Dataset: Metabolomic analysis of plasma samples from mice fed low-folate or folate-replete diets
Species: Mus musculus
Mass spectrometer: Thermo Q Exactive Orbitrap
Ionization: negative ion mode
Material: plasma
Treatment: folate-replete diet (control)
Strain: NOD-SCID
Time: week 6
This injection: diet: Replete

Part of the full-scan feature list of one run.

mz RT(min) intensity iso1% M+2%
237.903 10.87 7.1e4 - -
256.918 10.87 4.9e4 - -
752.745 10.87 4.5e4 - -
454.814 10.87 4.3e4 - -
186.115 10.87 3.3e4 - -
259.023 10.89 2.7e5 - -
474.814 10.89 2.3e5 - -
412.870 10.89 1.6e5 - -
98.974 10.89 1.3e5 - -
390.901 10.89 1.2e5 - -
196.951 10.89 1.1e5 - -
610.803 10.89 9.5e4 - -
398.887 10.89 6.9e4 - -
376.836 10.89 6.7e4 - -
316.870 10.89 6.4e4 - -
652.758 10.89 5.7e4 - -
538.820 10.89 5.5e4 - -
504.012 10.89 5.4e4 - -
291.013 10.89 4.7e4 - -
298.999 10.89 4.6e4 - -
432.857 10.89 4.3e4 - -
576.763 10.89 4.3e4 - -
568.783 10.89 3.7e4 - -
282.253 10.89 3.4e4 - -
436.829 10.91 2.5e5 - -
163.025 10.91 1.3e5 - -
335.880 10.91 8.4e4 - -
632.785 10.91 7.8e4 - -
357.000 10.91 6.3e4 - -
428.857 10.91 5.4e4 - -
556.789 10.91 5.4e4 - -
406.035 10.91 5.3e4 - -
554.781 10.91 5.0e4 36 -
197.013 10.91 4.5e4 - -
534.805 10.93 2.3e5 - -
434.865 10.93 1.9e5 - -
532.844 10.93 1.4e5 - -
221.061 10.93 1.2e5 - -
96.973 10.93 8.6e4 - -
630.821 10.93 7.3e4 - -
178.941 10.93 7.3e4 - -
336.877 10.93 7.1e4 - -
296.895 10.93 5.8e4 - -
176.944 10.93 5.2e4 - -
572.792 10.93 4.6e4 - -
352.891 10.93 4.5e4 - -
277.034 10.93 4.2e4 - -
179.057 10.95 3.8e5 - -
510.861 10.95 6.3e4 - -
381.204 10.95 4.9e4 - -
674.742 10.95 4.0e4 - -
202.933 10.95 3.5e4 - -
308.058 10.97 2.6e5 - -
454.839 10.97 1.8e5 - -
168.991 10.97 1.2e5 - -
330.880 10.97 9.4e4 - -
467.092 10.97 8.5e4 - -
132.973 10.97 6.6e4 - -
496.795 10.97 5.3e4 - -
279.914 10.97 3.5e4 - -
107.934 10.99 1.2e5 - -
237.981 10.99 8.7e4 - -
272.948 10.99 7.7e4 - -
133.008 10.99 7.7e4 - -
144.111 10.99 4.2e4 - -
540.802 10.99 3.3e4 - -
198.918 11.01 3.8e5 - -
238.977 11.01 2.7e5 - -
71.014 11.01 1.8e5 - -
105.019 11.01 1.6e5 - -
254.937 11.01 1.2e5 - -
275.022 11.01 1.1e5 - -
654.766 11.01 5.7e4 - -
315.959 11.01 5.5e4 - -
72.993 11.01 4.9e4 - -
525.994 11.01 4.8e4 - -
552.803 11.01 4.2e4 - -
480.834 11.01 3.8e4 - -
230.992 11.01 3.7e4 - -
316.955 11.03 1.9e5 - -
252.974 11.03 7.0e4 - -
394.933 11.03 5.5e4 - -
349.097 11.03 3.9e4 - -
652.802 11.03 3.6e4 - -
316.910 11.03 3.4e4 - -
135.019 11.05 2.9e5 - -
80.965 11.05 2.7e5 - -
318.878 11.05 6.6e4 - -
189.004 11.05 3.5e4 - -
418.855 11.05 3.5e4 - -
314.894 11.05 3.5e4 - -
280.910 11.07 1.0e5 - -
232.903 11.07 9.3e4 - -
313.970 11.07 6.3e4 - -
236.988 11.09 3.8e5 - -
235.992 11.09 9.4e4 - -
158.127 11.09 6.1e4 - -
352.862 11.09 5.5e4 - -
152.927 11.09 4.3e4 - -
498.846 11.09 3.8e4 - -
277.145 11.09 3.5e4 - -
174.955 11.09 3.4e4 - -
136.950 11.11 6.7e4 - -
392.943 11.11 5.7e4 - -
156.937 11.11 5.4e4 - -
289.034 11.11 5.0e4 - -
336.888 11.13 2.5e5 - -
356.862 11.13 2.2e5 - -
314.966 11.13 2.1e5 - -
456.847 11.13 7.2e4 - -
574.800 11.13 5.0e4 - -
554.826 11.13 4.5e4 - -
166.023 11.13 3.7e4 - -
424.050 11.15 1.5e5 - -
476.822 11.15 8.8e4 - -
220.900 11.15 8.7e4 - -
253.218 11.15 3.4e4 - -
118.952 11.16 1.3e5 - -
340.877 11.16 4.6e4 - -
314.895 11.16 4.4e4 - -
358.888 11.18 1.1e5 - -
316.877 11.18 5.6e4 - -
235.122 11.18 3.6e4 - -
374.848 11.20 1.7e5 - -
392.858 11.20 1.0e5 - -
315.880 11.20 8.4e4 - -
176.944 11.20 6.9e4 - -
888.572 11.20 5.9e4 - -
434.852 11.20 5.7e4 - -
332.891 11.20 4.5e4 - -
335.158 11.20 4.1e4 - -
596.781 11.20 3.4e4 - -
382.859 11.20 3.3e4 - -
421.067 11.22 1.1e5 - -
307.152 11.22 1.0e5 - -
258.992 11.22 1.0e5 - -
216.917 11.22 5.3e4 - -
434.814 11.22 4.2e4 - -
253.924 11.24 9.1e4 - -
439.097 11.26 6.3e4 - -
294.906 11.26 5.5e4 - -
416.829 11.26 4.9e4 - -
460.836 11.26 3.9e4 - -
358.870 11.26 3.8e4 - -
243.088 11.26 3.3e4 - -
428.018 11.28 5.5e4 - -
276.896 11.30 1.5e5 - -
396.855 11.30 9.0e4 - -
298.878 11.30 5.2e4 - -
217.036 11.30 5.1e4 - -
436.866 11.30 3.4e4 - -
261.008 11.32 1.5e5 - -
203.104 11.32 1.2e5 - -
328.938 11.32 9.9e4 - -
260.911 11.32 9.4e4 - -
232.131 11.32 7.5e4 - -
176.943 11.32 5.1e4 - -
346.949 11.32 3.5e4 - -
175.947 11.34 8.2e4 - -
252.147 11.34 5.9e4 - -
390.955 11.34 5.2e4 - -
387.970 11.34 4.9e4 - -
229.047 11.34 4.4e4 - -
388.967 11.36 1.4e5 - -
466.944 11.36 6.3e4 - -
238.911 11.36 6.2e4 - -
289.116 11.36 5.7e4 - -
182.997 11.36 5.3e4 - -
282.253 11.36 3.6e4 - -
152.987 11.38 1.3e5 - -
228.997 11.38 6.6e4 - -
200.944 11.38 6.5e4 - -
136.962 11.38 6.3e4 - -
239.004 11.38 5.8e4 - -
317.100 11.38 4.6e4 - -
338.888 11.40 1.2e5 - -
310.989 11.40 8.1e4 - -
356.100 11.40 7.9e4 - -
260.893 11.40 6.0e4 - -
380.870 11.40 4.7e4 - -
444.083 11.40 3.8e4 - -
235.914 11.42 1.1e5 - -
313.891 11.42 9.6e4 - -
189.052 11.42 8.4e4 - -
403.148 11.42 5.7e4 - -
278.921 11.42 4.2e4 - -
416.866 11.42 4.0e4 - -
337.892 11.42 3.5e4 - -
356.899 11.44 5.6e4 - -
289.105 11.44 3.5e4 - -
330.902 11.46 2.6e5 - -
294.881 11.46 1.6e5 - -
194.869 11.46 1.4e5 - -
241.980 11.46 7.4e4 - -
176.021 11.46 6.8e4 - -
262.964 11.46 3.4e4 - -
372.859 11.48 9.9e4 - -
201.136 11.48 9.2e4 - -
254.921 11.48 7.4e4 - -
194.906 11.48 7.2e4 - -
